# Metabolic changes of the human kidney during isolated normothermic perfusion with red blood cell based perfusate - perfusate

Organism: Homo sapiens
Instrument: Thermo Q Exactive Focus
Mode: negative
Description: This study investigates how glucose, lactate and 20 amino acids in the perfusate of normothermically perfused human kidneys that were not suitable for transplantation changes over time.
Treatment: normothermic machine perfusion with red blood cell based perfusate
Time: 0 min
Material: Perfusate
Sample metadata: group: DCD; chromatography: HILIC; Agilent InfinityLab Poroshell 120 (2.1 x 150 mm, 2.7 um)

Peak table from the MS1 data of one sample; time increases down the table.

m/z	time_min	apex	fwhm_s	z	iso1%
135.030	10.42	1.3e5	3	-	-
143.071	10.42	7.7e4	172	-	-
364.019	10.42	6.5e4	10	-	-
144.030	10.43	4.3e4	55	-	-
249.986	10.43	3.0e4	50	-	-
135.030	10.45	1.3e5	2	-	-
404.104	10.48	4.3e4	39	-	-
130.062	10.48	3.3e4	3	-	-
370.060	10.49	9.8e4	58	-	-
308.060	10.49	5.4e4	122	-	-
119.000	10.49	4.7e4	3	-	-
88.040	10.53	2.1e5	21	-	-
118.051	10.53	1.5e5	16	-	-
173.093	10.53	3.7e4	33	-	-
96.986	10.53	3.6e4	3	-	-
173.072	10.57	4.8e4	269	-	-
152.044	10.58	2.9e4	11	-	-
145.098	10.58	1.3e5	145	-	-
215.040	10.58	3.7e4	9	-	-
96.986	10.59	4.4e4	9	-	-
417.148	10.59	3.9e4	10	-	-
130.062	10.60	1.8e5	11	-	-
153.032	10.62	3.1e4	21	-	-
182.068	10.64	3.3e4	39	-	-
615.174	10.64	5.0e4	46	1	29
284.919	10.64	5.0e4	61	-	-
237.949	10.64	4.1e4	32	-	-
135.030	10.65	1.2e5	6	-	-
208.934	10.65	3.8e4	61	-	-
201.040	10.65	3.2e4	27	-	-
235.953	10.66	1.4e5	42	-	-
152.986	10.68	4.4e4	12	-	-
122.033	10.71	4.4e4	23	-	-
143.035	10.72	7.2e4	22	-	-
159.030	10.72	5.6e4	14	-	-
187.108	10.73	2.5e5	14	1	9
151.026	10.73	2.0e5	113	-	-
191.056	10.73	6.6e4	33	-	-
157.050	10.73	1.4e5	118	-	-
319.026	10.73	1.1e5	8	-	-
555.153	10.73	9.2e4	48	1	29
142.979	10.73	7.2e4	41	-	-
221.066	10.73	3.4e4	21	-	-
188.101	10.74	4.5e4	12	-	-
201.077	10.74	3.7e4	23	-	-
203.092	10.75	3.3e4	14	-	-
230.039	10.75	2.3e5	9	1	8
331.063	10.75	1.4e5	9	-	-
125.900	10.76	3.0e4	5	-	-
229.044	10.77	3.0e4	10	-	-
98.972	10.77	7.2e4	33	-	-
313.053	10.77	3.2e4	8	-	-
313.112	10.78	1.7e5	6	1	12
167.043	10.78	1.3e5	10	-	-
203.056	10.78	1.2e5	13	-	-
74.025	10.78	6.2e4	15	-	-
241.050	10.78	4.1e4	9	-	-
187.061	10.78	3.6e4	35	-	-
175.061	10.79	1.1e5	14	-	-
173.045	10.79	7.4e4	22	-	-
189.077	10.79	6.5e4	10	-	-
233.103	10.79	3.2e4	13	-	-
217.071	10.79	3.2e4	17	-	-
291.131	10.79	1.1e5	6	-	-
250.104	10.79	3.9e4	11	-	-
263.113	10.79	3.2e4	11	-	-
125.900	10.79	3.1e4	4	-	-
208.057	10.80	1.7e5	5	-	-
131.046	10.80	4.8e4	15	-	-
454.129	10.80	3.4e4	9	-	-
190.018	10.80	5.1e4	9	-	-
118.927	10.80	3.0e4	15	-	-
186.077	10.81	9.4e4	65	-	-
272.062	10.81	7.1e4	43	-	-
292.115	10.81	6.0e4	4	-	-
119.000	10.81	5.2e4	15	-	-
289.103	10.81	3.8e4	4	-	-
125.035	10.81	3.7e4	13	-	-
202.072	10.81	2.9e4	5	-	-
139.016	10.82	2.6e5	12	-	-
244.987	10.82	1.6e5	5	-	-
227.065	10.82	1.3e5	12	-	-
241.059	10.82	9.7e4	4	-	-
202.012	10.82	7.4e4	3	-	-
172.967	10.82	6.4e4	6	-	-
140.986	10.82	5.5e4	61	-	-
161.913	10.82	5.3e4	5	-	-
157.986	10.82	4.9e4	4	-	-
112.040	10.82	4.0e4	11	-	-
237.894	10.82	3.1e4	4	-	-
235.896	10.82	3.0e4	3	-	-
432.147	10.82	2.2e5	10	1	21
115.921	10.82	1.7e5	5	-	-
160.025	10.82	1.3e5	4	-	-
147.066	10.82	1.2e5	39	-	-
200.997	10.82	1.2e5	5	-	-
146.059	10.82	8.5e4	12	-	-
247.039	10.82	7.2e4	4	-	-
187.024	10.82	5.8e4	23	-	-
161.009	10.82	5.0e4	10	-	-
132.923	10.82	4.8e4	6	-	-
222.946	10.82	4.4e4	4	-	-
202.035	10.82	4.0e4	5	-	-
272.883	10.82	3.8e4	5	-	-
195.992	10.82	3.5e4	4	-	-
318.969	10.82	3.5e4	3	-	-
320.967	10.82	3.2e4	3	-	-
195.905	10.83	2.6e5	22	1	9
238.941	10.83	1.6e5	4	-	-
138.970	10.83	1.4e5	6	-	-
274.824	10.83	8.7e4	4	-	-
272.826	10.83	7.8e4	4	-	-
182.986	10.83	7.1e4	4	-	-
189.040	10.83	6.5e4	21	-	-
168.980	10.83	6.3e4	63	-	-
196.902	10.83	6.2e4	7	-	-
195.915	10.83	5.1e4	4	-	-
228.876	10.83	4.3e4	4	-	-
119.070	10.83	4.2e4	5	-	-
285.085	10.83	4.1e4	4	-	-
343.995	10.83	3.9e4	4	-	-
192.911	10.83	9.7e4	6	-	-
104.035	10.83	7.7e4	18	-	-
311.168	10.84	3.8e4	30	-	-
364.065	10.84	3.3e4	8	-	-
186.985	10.85	9.2e4	18	-	-
216.853	10.85	5.4e4	4	-	-
276.988	10.85	4.8e4	4	-	-
202.945	10.85	3.6e4	42	-	-
156.012	10.85	3.5e4	24	-	-
180.900	10.85	3.1e4	4	-	-
185.989	10.86	4.7e4	8	-	-
257.016	10.86	3.3e4	6	-	-
272.892	10.87	6.9e4	6	-	-
494.070	10.87	4.7e4	10	-	-
657.067	10.87	3.7e4	9	-	-
125.900	10.87	3.5e4	6	-	-
143.915	10.87	6.4e4	41	-	-
166.980	10.89	4.3e4	18	-	-
175.013	10.90	1.3e5	12	-	-
130.022	10.90	1.5e5	13	-	-
114.934	10.91	3.2e4	3	-	-
125.900	10.91	2.9e4	6	-	-
465.970	10.94	4.1e4	14	-	-
358.992	10.94	3.2e4	9	-	-
105.019	10.94	2.1e5	9	-	-
493.072	10.95	6.4e4	8	-	-
637.085	10.95	4.7e4	14	-	-
265.148	10.95	4.5e4	32	-	-
158.009	10.95	3.5e4	17	-	-
374.978	10.95	3.3e4	6	-	-
173.081	10.96	1.8e5	17	1	11
119.069	10.96	5.4e4	12	-	-
105.019	10.96	2.0e5	4	-	-
317.039	10.96	1.4e5	10	1	19
258.005	10.96	3.9e4	12	-	-
96.986	10.96	3.4e4	3	-	-
114.934	10.96	3.4e4	3	-	-
123.027	10.97	6.4e4	85	-	-
635.086	10.97	2.4e5	13	1	52
125.900	10.97	3.3e4	4	-	-
634.087	10.98	1.9e5	12	-	-
702.003	10.98	3.7e4	11	-	-
701.003	10.98	3.7e4	9	-	-
258.015	10.98	3.3e4	11	-	-
174.994	10.98	1.9e5	11	2	15
329.989	10.98	3.5e4	14	-	-
464.972	10.98	3.1e4	10	-	-
344.005	11.00	1.4e5	10	1	14
135.029	11.00	6.1e4	4	-	-
188.056	11.01	1.1e5	14	-	-
317.539	11.01	5.7e4	12	-	-
348.178	11.01	3.6e4	4	-	-
617.075	11.01	3.5e4	11	-	-
328.991	11.01	3.2e4	8	-	-
155.078	11.01	1.4e5	9	-	-
179.073	11.01	3.6e4	9	-	-
125.900	11.01	2.9e4	4	-	-
133.014	11.02	2.6e5	11	1	5
218.066	11.03	5.0e4	14	-	-
239.094	11.03	4.2e4	6	-	-
156.087	11.03	1.4e5	9	-	-
444.176	11.03	8.4e4	12	-	-
139.080	11.03	8.1e4	13	-	-
175.994	11.03	5.6e4	10	-	-
138.074	11.03	3.6e4	12	-	-
365.003	11.03	3.6e4	11	-	-
202.072	11.03	3.5e4	15	-	-
700.003	11.03	3.1e4	9	-	-
505.101	11.04	6.3e4	6	1	52
159.095	11.04	5.6e4	10	-	-
302.005	11.04	4.8e4	11	-	-
194.927	11.04	3.8e4	5	-	-
347.176	11.04	3.0e4	9	-	-
252.914	11.04	3.4e4	7	-	-
171.499	11.04	2.9e4	12	-	-
112.098	11.05	5.5e4	11	-	-
290.005	11.05	3.4e4	12	-	-
196.885	11.05	3.3e4	6	-	-
272.866	11.05	3.0e4	5	-	-
174.497	11.06	1.4e5	11	-	-
695.011	11.07	1.3e5	10	-	-
316.540	11.07	8.0e4	13	-	-
391.045	11.07	4.8e4	5	-	-
368.984	11.07	2.3e5	12	-	-
274.824	11.07	8.9e4	8	-	-
370.979	11.07	8.8e4	11	-	-
125.900	11.09	3.2e4	14	-	-
132.030	11.09	1.9e5	17	-	-
98.956	11.09	5.9e4	12	-	-
202.035	11.09	5.5e4	12	-	-
119.000	11.09	5.4e4	15	-	-
384.045	11.10	1.0e5	11	-	-
444.970	11.10	6.5e4	6	-	-
445.968	11.10	4.2e4	9	-	-
98.966	11.10	3.5e4	1	-	-
513.020	11.10	4.7e4	4	2	34
288.083	11.10	4.4e4	35	-	-
314.992	11.10	3.1e4	10	-	-
118.926	11.10	2.9e4	7	-	-
677.038	11.11	1.6e5	7	1	68
117.056	11.11	3.8e4	97	-	-
115.040	11.13	1.9e5	38	-	-
115.003	11.13	1.7e5	11	-	-
174.040	11.13	1.2e5	13	-	-
487.128	11.13	8.5e4	6	-	-
98.967	11.13	6.0e4	7	-	-
122.032	11.13	4.2e4	1	-	-
338.016	11.14	1.1e5	6	-	-
393.662	11.14	5.4e4	11	2	57
339.014	11.14	4.2e4	9	-	-
481.559	11.14	3.9e4	4	-	-
319.008	11.14	3.6e4	11	-	-
426.997	11.14	2.0e5	9	-	-
159.066	11.14	1.1e5	13	-	-
646.255	11.14	4.6e4	10	-	-
358.144	11.15	4.6e4	8	-	-
88.040	11.15	4.1e4	6	-	-
96.986	11.15	3.5e4	7	-	-
369.059	11.16	7.2e4	10	-	-
503.035	11.16	6.7e4	5	2	57
160.935	11.16	4.9e4	10	-	-
670.057	11.16	3.3e4	3	-	-
663.058	11.16	2.9e4	8	-	-
159.939	11.16	6.4e4	14	-	-
135.030	11.16	5.7e4	11	-	-
338.517	11.16	3.9e4	5	-	-
475.099	11.16	3.8e4	4	-	-
989.094	11.16	3.4e4	9	-	-
105.019	11.17	2.0e5	37	-	-
217.003	11.17	1.8e5	18	-	-
247.093	11.17	1.5e5	14	1	17
494.550	11.17	8.2e4	8	-	-
77.298	11.17	4.6e4	10	-	-
411.033	11.17	4.2e4	11	-	-
659.568	11.17	5.5e4	7	-	-
366.985	11.17	4.5e4	13	-	-
285.041	11.17	2.9e4	12	-	-
129.055	11.18	2.7e5	188	-	-
473.074	11.18	6.8e4	9	2	48
321.040	11.18	6.6e4	4	-	-
212.005	11.18	4.8e4	14	-	-
325.184	11.18	3.2e4	27	-	-
161.045	11.18	2.1e5	14	-	-
721.065	11.18	1.5e5	9	1	29
164.510	11.18	1.3e5	12	-	-
157.021	11.18	1.2e5	4	-	-
273.073	11.18	1.1e5	13	-	-
337.019	11.18	9.7e4	10	-	-
425.016	11.18	9.4e4	12	-	-
643.088	11.18	6.6e4	4	-	-
495.051	11.18	3.8e4	9	-	-
263.113	11.18	2.9e4	18	-	-
201.025	11.19	6.7e4	7	-	-
486.060	11.19	4.3e4	2	-	-
681.047	11.19	3.3e4	9	-	-
311.018	11.20	7.5e4	9	-	-
187.072	11.20	4.1e4	26	-	-
824.081	11.20	3.2e4	9	-	-
92.034	11.21	1.8e5	139	-	-
291.217	11.21	8.2e4	7	-	-
294.091	11.21	7.3e4	13	-	-
352.015	11.21	6.7e4	13	-	-
340.021	11.21	6.1e4	7	2	36
119.070	11.21	5.4e4	6	-	-
168.006	11.21	5.2e4	8	-	-
946.144	11.21	4.7e4	12	-	-
467.992	11.21	4.3e4	11	-	-
331.528	11.21	3.8e4	8	-	-
165.009	11.21	1.6e5	10	-	-
164.068	11.21	5.6e4	6	-	-
122.032	11.21	5.2e4	2	-	-
140.986	11.21	4.8e4	3	-	-
165.515	11.21	4.5e4	9	-	-
88.012	11.22	3.4e4	28	-	-
169.975	11.22	5.9e4	11	-	-
393.043	11.23	5.6e4	10	-	-
163.955	11.23	5.5e4	5	-	-
638.095	11.23	5.2e4	13	-	-
515.031	11.23	3.6e4	13	-	-
249.098	11.23	3.2e4	9	-	-
290.950	11.24	7.5e4	6	-	-
377.024	11.24	6.4e4	8	-	-
244.001	11.24	5.3e4	11	-	-
92.975	11.24	4.9e4	15	-	-
505.039	11.24	3.6e4	10	-	-
118.927	11.24	3.4e4	6	-	-
494.049	11.25	2.3e5	8	-	-
472.573	11.25	1.6e5	8	-	-
308.054	11.25	9.5e4	11	-	-
328.870	11.25	8.6e4	4	-	-
504.994	11.25	5.6e4	11	-	-
203.103	11.25	5.1e4	12	-	-
308.552	11.25	4.0e4	12	-	-
96.986	11.25	3.7e4	4	-	-
165.509	11.25	3.7e4	9	-	-
131.035	11.25	2.0e5	8	-	-
98.967	11.25	5.5e4	25	-	-
329.185	11.26	6.0e4	3	-	-
291.212	11.26	5.3e4	3	-	-
637.590	11.26	5.0e4	8	-	-
88.040	11.26	3.6e4	2	-	-
903.193	11.26	2.9e4	10	-	-
134.054	11.26	3.3e4	17	-	-
802.607	11.27	3.0e4	9	-	-
130.948	11.29	1.3e5	22	-	-
618.112	11.29	8.4e4	12	-	-
348.103	11.31	1.4e5	73	-	-
159.077	11.31	6.2e4	6	-	-
88.040	11.32	3.4e4	21	-	-
125.900	11.32	3.1e4	3	-	-
387.997	11.32	2.6e5	10	1	23
349.098	11.32	8.6e4	63	-	-
96.977	11.32	3.7e4	21	-	-
421.041	11.33	1.7e5	19	-	-
423.038	11.33	5.6e4	16	-	-
168.975	11.33	3.8e4	11	-	-
290.947	11.33	3.6e4	3	-	-
122.907	11.34	7.8e4	15	-	-
145.077	11.34	4.2e4	41	-	-
186.985	11.35	1.1e5	12	-	-
168.050	11.35	1.1e5	69	-	-
187.024	11.35	4.7e4	17	-	-
135.895	11.36	3.2e4	19	-	-
185.989	11.37	5.8e4	12	-	-
96.986	11.37	3.9e4	21	-	-
143.915	11.38	6.7e4	17	-	-
166.980	11.38	5.5e4	6	-	-
118.927	11.38	3.8e4	17	-	-
125.900	11.38	3.8e4	5	-	-
114.934	11.38	5.5e4	22	-	-
357.103	11.38	3.7e4	25	-	-
140.917	11.39	1.1e5	16	-	-
175.036	11.39	9.2e4	11	-	-
157.005	11.39	6.4e4	193	-	-
247.989	11.39	4.7e4	13	-	-
310.053	11.39	4.1e4	10	-	-
176.949	11.39	3.3e4	12	-	-
368.081	11.40	1.3e5	20	-	-
156.005	11.40	1.1e5	194	-	-
461.980	11.40	9.2e4	11	1	16
245.015	11.40	4.6e4	47	-	-
159.077	11.40	4.4e4	2	-	-
349.073	11.40	3.2e4	15	-	-
555.153	11.40	1.1e5	20	-	-
418.030	11.40	7.0e4	11	-	-
142.979	11.40	6.6e4	18	-	-
615.174	11.40	5.8e4	20	1	29
76.970	11.40	5.0e4	31	-	-
225.007	11.40	4.2e4	12	-	-
226.072	11.40	3.2e4	11	-	-
316.116	11.40	3.0e4	9	-	-
100.985	11.41	6.5e4	21	-	-
125.900	11.41	3.9e4	8	-	-
237.894	11.42	3.5e4	8	-	-
235.896	11.42	2.9e4	10	-	-
126.056	11.42	5.5e4	12	-	-
370.061	11.42	4.8e4	15	-	-
172.958	11.43	2.0e5	20	-	-
142.996	11.43	6.6e4	26	-	-
151.026	11.43	3.8e4	19	-	-
95.980	11.43	8.5e4	33	-	-
232.979	11.43	4.6e4	18	-	-
202.945	11.44	3.8e4	13	-	-
235.953	11.44	3.7e4	8	-	-
331.114	11.44	3.1e4	10	-	-
110.985	11.45	8.8e4	17	-	-
144.975	11.45	3.1e4	22	-	-
159.077	11.45	4.2e4	6	-	-
308.060	11.45	3.6e4	14	-	-
166.014	11.45	3.0e4	14	-	-
205.071	11.46	8.5e4	27	-	-
210.991	11.46	6.5e4	15	-	-
556.155	11.46	3.0e4	19	-	-
119.069	11.47	5.1e4	13	-	-
154.062	11.48	5.5e4	17	-	-
291.219	11.48	3.1e4	10	-	-
424.076	11.48	2.9e4	32	-	-
159.030	11.49	4.3e4	21	-	-
403.076	11.49	4.2e4	9	-	-
